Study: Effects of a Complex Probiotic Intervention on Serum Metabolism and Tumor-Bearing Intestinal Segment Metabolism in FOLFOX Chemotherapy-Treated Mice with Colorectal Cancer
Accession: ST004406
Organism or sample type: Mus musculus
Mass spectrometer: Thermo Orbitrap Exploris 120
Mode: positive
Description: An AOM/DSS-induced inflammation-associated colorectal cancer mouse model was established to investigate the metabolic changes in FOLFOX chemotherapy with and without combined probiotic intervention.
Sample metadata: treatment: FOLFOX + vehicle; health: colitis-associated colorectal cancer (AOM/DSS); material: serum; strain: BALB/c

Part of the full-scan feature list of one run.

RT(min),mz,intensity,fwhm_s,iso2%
2.56,246.134,1.4e5,18,-
2.56,205.061,1.2e5,10,-
2.56,225.207,6.9e4,29,-
2.57,579.293,2.8e6,3,-
2.57,158.118,2.3e6,3,-
2.57,597.303,1.7e6,3,-
2.57,191.081,1.2e6,3,-
2.57,220.108,1.0e6,5,-
2.57,175.119,9.9e5,3,-
2.57,194.139,9.0e5,3,-
2.57,619.286,6.5e5,3,-
2.57,114.055,3.2e5,3,-
2.57,107.049,3.1e5,34,-
2.57,260.053,3.0e5,3,-
2.57,172.097,2.3e5,3,-
2.57,375.098,2.3e5,3,-
2.57,322.055,2.2e5,3,-
2.57,302.064,1.7e5,3,-
2.57,176.071,1.6e5,6,-
2.57,359.124,1.4e5,5,-
2.57,193.097,1.4e5,7,-
2.57,364.066,1.4e5,3,-
2.57,156.077,1.2e5,4,-
2.57,337.142,1.0e5,5,-
2.57,200.128,9.9e4,3,-
2.57,171.113,9.9e4,18,-
2.57,446.135,9.8e4,2,-
2.57,111.016,9.6e4,3,-
2.57,402.098,9.1e4,4,-
2.57,190.087,7.2e4,3,-
2.57,267.097,6.7e4,3,-
2.57,121.065,6.4e4,7,-
2.58,345.087,1.8e6,3,-
2.58,369.112,6.5e5,3,-
2.58,103.054,6.5e5,3,-
2.58,264.054,5.1e5,3,-
2.58,149.060,4.1e5,3,-
2.58,148.114,3.9e5,11,-
2.58,277.089,3.8e5,3,-
2.58,210.050,3.7e5,3,-
2.58,131.049,3.4e5,3,-
2.58,391.094,2.4e5,2,-
2.58,245.060,2.3e5,3,-
2.58,248.077,2.3e5,3,-
2.58,282.027,2.2e5,3,-
2.58,167.083,1.6e5,2,-
2.58,256.118,1.5e5,2,-
2.58,286.036,1.3e5,3,-
2.58,318.059,1.3e5,3,-
2.58,226.024,1.3e5,3,-
2.58,233.063,1.3e5,3,-
2.58,173.081,1.1e5,3,-
2.58,289.011,1.0e5,3,-
2.58,286.089,9.4e4,3,-
2.58,147.117,9.3e4,10,-
2.58,267.029,7.3e4,3,-
2.58,213.064,6.9e4,3,-
2.58,284.022,6.5e4,3,-
2.60,104.102,1.2e6,3,-
2.60,261.217,4.0e5,2,-
2.60,104.134,2.5e5,2,-
2.61,270.202,2.1e6,3,-
2.61,243.183,2.1e6,3,-
2.61,245.180,7.0e5,3,-
2.61,702.536,6.4e4,11,-
2.61,512.415,6.2e4,41,-
2.61,358.168,6.1e4,5,-
2.62,198.974,4.9e5,3,-
2.62,335.128,4.7e5,3,-
2.62,207.207,4.5e5,3,-
2.62,146.060,3.7e5,3,-
2.62,170.060,3.0e5,3,-
2.62,374.138,2.0e5,3,-
2.62,249.061,1.4e5,3,-
2.62,319.153,1.4e5,4,-
2.62,358.036,9.3e4,3,-
2.62,484.228,7.9e4,3,-
2.62,361.164,6.7e4,8,-
2.62,357.109,6.2e4,8,-
2.63,342.170,3.5e5,3,-
2.63,155.010,3.2e5,3,-
2.63,132.095,3.0e5,3,-
2.63,235.201,2.9e5,3,-
2.63,248.043,2.6e5,4,-
2.63,345.188,2.3e5,3,-
2.63,100.076,1.6e5,3,-
2.63,214.948,1.5e5,3,-
2.63,232.103,1.2e5,4,-
2.63,160.097,8.6e4,3,-
2.63,169.170,6.8e4,43,-
2.64,167.048,2.4e5,5,-
2.64,233.089,7.6e4,6,-
2.64,134.114,6.0e4,5,-
2.65,220.118,3.0e6,3,-
2.65,118.082,1.7e6,2,-
2.65,247.201,1.6e6,4,-
2.65,118.080,1.4e6,3,-
2.65,230.242,1.3e6,3,-
2.65,216.054,8.5e5,3,-
2.65,120.090,8.0e5,4,-
2.65,118.078,4.9e5,3,-
2.65,118.095,4.6e5,3,-
2.65,222.183,3.9e5,4,-
2.65,118.075,3.6e5,2,-
2.65,242.100,3.3e5,6,-
2.65,209.092,3.1e5,5,-
2.65,202.107,2.6e5,3,-
2.65,184.097,1.1e5,3,-
2.65,192.065,9.4e4,6,-
2.65,375.143,6.7e4,3,-
2.65,331.203,6.7e4,3,-
2.66,144.102,3.2e6,3,-
2.66,89.115,2.8e6,5,-
2.66,244.221,1.4e6,3,-
2.66,118.081,1.3e6,4,-
2.66,261.181,1.2e6,3,-
2.66,118.091,1.2e6,4,-
2.66,118.092,1.1e6,4,-
2.66,118.093,5.5e5,5,-
2.66,105.113,3.4e5,6,-
2.66,200.077,2.9e5,3,-
2.66,104.118,2.8e5,5,-
2.66,118.120,2.3e5,3,-
2.66,128.146,2.3e5,3,-
2.66,236.162,2.0e5,3,-
2.66,459.250,1.7e5,8,-
2.66,202.155,1.6e5,3,-
2.66,282.177,1.5e5,3,-
2.66,149.125,1.3e5,3,-
2.66,234.027,1.1e5,3,-
2.66,294.213,9.4e4,3,-
2.66,182.058,8.1e4,3,-
2.66,476.277,7.5e4,8,-
2.66,686.202,7.1e4,17,-
2.67,266.203,9.3e5,3,-
2.67,283.162,4.2e5,3,-
2.67,338.149,2.6e5,5,-
2.67,619.287,2.0e5,4,-
2.67,234.127,1.4e5,3,-
2.67,158.972,1.4e5,23,-
2.67,307.122,1.3e5,3,-
2.67,191.150,9.8e4,4,-
2.67,246.182,8.4e4,6,-
2.69,247.176,4.1e5,4,-
2.69,292.198,2.3e5,3,-
2.69,365.207,1.9e5,3,-
2.69,165.099,1.1e5,3,-
2.69,476.304,8.3e4,7,-
2.69,245.095,7.4e4,3,-
2.70,181.028,1.1e6,15,-
2.70,165.051,8.4e5,23,-
2.70,176.139,8.2e5,7,-
2.70,194.139,2.9e5,3,-
2.70,244.177,2.8e5,4,-
2.70,200.997,1.5e5,23,-
2.70,435.251,1.4e5,9,-
2.70,206.150,1.1e5,7,-
2.70,452.277,1.0e5,9,-
2.70,104.992,8.8e4,8,-
2.70,107.967,6.5e4,4,-
2.71,202.119,9.3e5,7,-
2.71,183.062,9.2e5,4,-
2.71,199.999,2.5e5,17,-
2.71,205.044,2.2e5,4,-
2.71,199.101,2.0e5,6,-
2.71,417.240,1.7e5,8,-
2.71,213.063,1.3e5,7,-
2.71,111.092,1.1e5,21,-
2.71,229.037,1.0e5,3,-
2.71,236.074,8.9e4,6,-
2.71,205.061,8.2e4,4,-
2.71,146.980,7.0e4,4,-
2.72,178.086,1.4e6,3,-
2.72,230.070,6.3e5,4,-
2.72,342.170,4.1e5,3,-
2.72,221.018,3.2e5,4,-
2.72,158.081,2.5e5,3,-
2.72,301.143,2.3e5,3,-
2.72,124.024,2.3e5,15,-
2.72,254.100,1.9e5,3,-
2.72,116.107,1.8e5,4,-
2.72,232.118,1.8e5,3,-
2.72,252.102,1.4e5,10,-
2.72,182.075,1.4e5,6,-
2.72,252.052,1.3e5,4,-
2.72,288.180,1.3e5,3,-
2.72,176.066,1.2e5,6,-
2.72,80.049,1.1e5,4,-
2.72,250.038,1.1e5,4,-
2.72,255.119,1.0e5,10,-
2.72,393.239,1.0e5,9,-
2.72,157.975,1.0e5,20,-
2.72,279.134,9.8e4,6,-
2.72,319.116,9.2e4,3,-
2.72,248.080,9.1e4,3,-
2.72,229.086,8.8e4,8,-
2.72,566.345,7.6e4,7,-
2.72,457.232,7.6e4,8,-
2.72,166.097,6.5e4,8,-
2.72,160.097,6.2e4,4,-
2.72,288.253,6.0e4,3,-
2.73,130.086,2.0e6,7,17
2.73,87.100,1.5e6,4,-
2.73,108.056,6.8e5,14,-
2.73,394.114,5.2e5,4,-
2.73,454.316,5.1e5,3,-
2.73,98.975,4.8e5,16,-
2.73,260.074,3.9e5,6,-
2.73,142.035,3.2e5,17,15
2.73,86.099,2.9e5,3,-
2.73,86.100,2.6e5,3,-
2.73,214.092,2.4e5,4,-
2.73,172.097,2.3e5,7,-
2.73,86.100,2.1e5,2,-
2.73,223.084,2.0e5,6,-
2.73,223.108,1.8e5,4,-
2.73,260.053,1.4e5,4,-
2.73,271.096,1.4e5,10,-
2.73,353.088,1.2e5,3,-
2.73,116.986,1.2e5,13,-
2.73,228.196,9.6e4,5,-
2.73,107.049,9.2e4,10,-
2.73,337.142,8.4e4,9,-
2.73,131.081,8.1e4,8,-
2.73,175.985,7.6e4,13,-
2.74,140.002,2.3e6,23,-
2.74,150.112,1.6e6,3,-
2.74,152.071,6.7e5,4,-
2.74,186.112,5.2e5,3,-
2.74,411.050,4.0e5,3,-
2.74,427.024,3.3e5,3,-
2.74,323.000,1.7e5,5,-
2.74,243.984,1.6e5,4,-
2.74,212.074,1.3e5,3,-
2.74,610.054,9.7e4,3,-
2.74,152.079,8.6e4,5,-
2.74,228.010,8.4e4,3,-
2.76,276.181,1.7e6,3,-
2.76,177.135,7.8e5,3,-
2.76,231.134,4.2e5,3,-
2.76,533.151,2.6e5,4,-
2.76,97.076,2.3e5,20,-
2.76,193.097,1.3e5,10,-
2.76,169.076,1.0e5,16,-
2.76,144.113,8.7e4,10,-
2.76,449.006,8.1e4,3,-
2.77,253.116,1.2e6,3,-
2.77,191.082,1.2e6,8,-
2.77,89.071,8.0e5,10,-
2.77,74.096,7.8e5,22,-
2.77,117.048,7.4e5,10,-
2.77,86.060,6.4e5,3,-
2.77,72.081,6.1e5,6,-
2.77,161.071,5.7e5,4,-
2.77,191.105,5.7e5,5,-
2.77,70.065,5.0e5,16,-
2.77,83.060,4.9e5,20,-
2.77,269.090,4.7e5,3,-
2.77,146.081,4.4e5,3,-
2.77,199.001,3.6e5,23,-
2.77,184.058,3.6e5,3,-
2.77,221.042,3.2e5,3,-
2.77,349.073,3.0e5,3,-
2.77,110.071,3.0e5,16,-
2.77,165.066,2.9e5,16,-
2.77,113.071,2.8e5,11,-
2.77,365.047,2.6e5,4,-
2.77,174.079,2.5e5,5,-
2.77,112.062,2.5e5,15,-
2.77,237.098,2.4e5,7,-
2.77,249.037,2.2e5,6,-
2.77,98.071,2.1e5,18,-
2.77,517.174,2.1e5,4,-
2.77,128.071,2.0e5,24,-
2.77,332.134,1.9e5,7,-
2.77,176.071,1.7e5,10,-
2.77,172.063,1.3e5,3,-
2.77,189.135,1.1e5,7,-
2.77,162.055,1.0e5,8,-
2.77,174.055,9.8e4,8,-
2.77,216.134,9.0e4,8,-
2.77,182.032,8.8e4,13,-
2.77,192.113,8.4e4,6,-
2.77,183.088,8.3e4,6,-
2.77,141.139,7.2e4,11,-
2.77,159.113,6.7e4,10,-
2.78,230.139,2.5e6,3,-
2.78,180.049,2.2e6,5,-
2.78,220.108,1.9e6,10,-
2.78,196.023,1.8e6,5,-
2.78,233.063,1.4e6,5,-
2.78,246.095,6.3e5,4,-
2.78,114.066,5.3e5,18,-
2.78,203.081,4.9e5,10,-
2.78,264.095,2.8e5,10,-
2.78,302.064,2.6e5,8,-
2.78,280.069,2.6e5,5,-
2.78,148.097,2.3e5,3,-
2.78,379.064,2.0e5,9,-
2.78,112.087,1.9e5,18,-
2.78,97.040,1.7e5,14,-
2.78,262.069,1.3e5,3,-
2.78,81.045,1.3e5,17,-
2.78,126.066,1.3e5,16,-
2.78,548.162,8.8e4,4,-
2.78,124.051,7.9e4,7,-
2.78,252.157,7.6e4,5,-
2.78,250.178,7.6e4,4,-
2.78,331.061,7.4e4,5,-
2.78,261.077,6.8e4,6,-
2.78,350.112,6.3e4,8,-
2.78,206.093,6.0e4,8,-
2.79,430.316,2.3e6,3,-
2.79,158.067,1.9e6,3,-
2.79,239.100,1.1e6,3,-
2.79,267.095,1.0e6,7,-
2.79,224.113,6.0e5,3,-
2.79,122.081,5.1e5,14,-
2.79,286.090,4.3e5,6,-
2.79,255.074,3.5e5,3,-
2.79,256.116,3.0e5,3,-
2.79,402.057,3.0e5,3,-
2.79,85.029,3.0e5,3,-
2.79,244.079,2.8e5,9,-
2.79,265.592,2.2e5,3,-
2.79,386.124,1.9e5,6,-
2.79,197.104,1.9e5,3,-
2.79,114.055,1.8e5,6,-
2.79,175.560,1.6e5,3,-
2.79,98.035,1.5e5,3,-
2.79,264.145,1.3e5,3,-
2.79,268.113,1.3e5,3,-
2.79,198.021,1.1e5,4,-
2.79,315.087,1.1e5,8,-
2.79,559.117,9.3e4,3,-
2.79,145.076,8.5e4,10,-
2.79,245.065,7.6e4,4,-
2.79,347.150,7.6e4,4,-
2.79,100.112,6.5e4,11,-
2.80,290.076,2.4e6,3,-
2.80,582.120,1.4e6,3,-
2.80,279.039,1.3e6,6,-
2.80,200.044,1.2e6,3,-
2.80,383.116,1.1e6,5,-
2.80,282.013,8.6e5,3,-
2.80,140.068,7.7e5,5,-
2.80,462.077,7.1e5,3,-
2.80,263.061,6.6e5,5,-
2.80,323.040,5.6e5,3,-
2.80,566.143,5.4e5,3,-
2.80,116.047,4.7e5,3,-
2.80,435.058,4.7e5,3,-
2.80,220.557,4.6e5,3,-
2.80,278.574,4.3e5,3,-
2.80,290.577,4.1e5,3,-
2.80,156.042,3.6e5,5,-
2.80,266.036,2.8e5,3,-
2.80,184.003,2.2e5,4,-
2.80,459.102,2.2e5,5,-
2.80,348.078,2.0e5,4,-
2.80,307.026,2.0e5,7,-
2.80,245.074,2.0e5,3,-
2.80,158.996,1.9e5,6,-
2.80,399.080,1.9e5,4,-
2.80,419.080,1.8e5,3,-
2.80,115.061,1.7e5,4,-
2.80,300.024,1.4e5,3,-
2.80,184.046,1.2e5,10,-
2.80,339.060,1.1e5,3,-
2.80,386.147,1.0e5,5,-
2.80,171.113,9.5e4,10,-
2.80,99.055,9.5e4,19,-
2.80,170.129,8.8e4,10,-
2.80,296.021,8.7e4,3,-
2.80,291.033,8.5e4,4,-
2.80,185.071,7.5e4,7,-
2.80,102.128,6.0e4,12,-
2.80,202.180,5.9e4,10,-
2.81,359.125,5.7e5,7,-
2.81,363.090,4.0e5,6,-
2.81,117.102,2.5e5,7,-
2.81,364.054,2.0e5,5,-
2.81,161.128,1.5e5,13,-
2.81,265.116,1.0e5,5,-
2.81,305.084,9.9e4,5,-
2.81,289.072,8.7e4,5,-
2.81,457.162,8.5e4,5,-
2.82,278.076,8.2e5,3,-
2.82,552.330,5.8e5,3,-
2.82,111.017,5.5e5,6,-
2.82,274.570,4.3e5,3,-
2.82,212.114,4.1e5,3,-
2.82,294.050,2.4e5,3,-
2.82,288.087,1.8e5,6,-
2.82,129.102,1.4e5,20,-
2.82,330.098,1.3e5,5,-
2.82,218.064,1.2e5,5,-
2.82,188.082,1.2e5,17,-
2.82,286.107,1.1e5,7,-
2.82,197.140,1.1e5,6,-
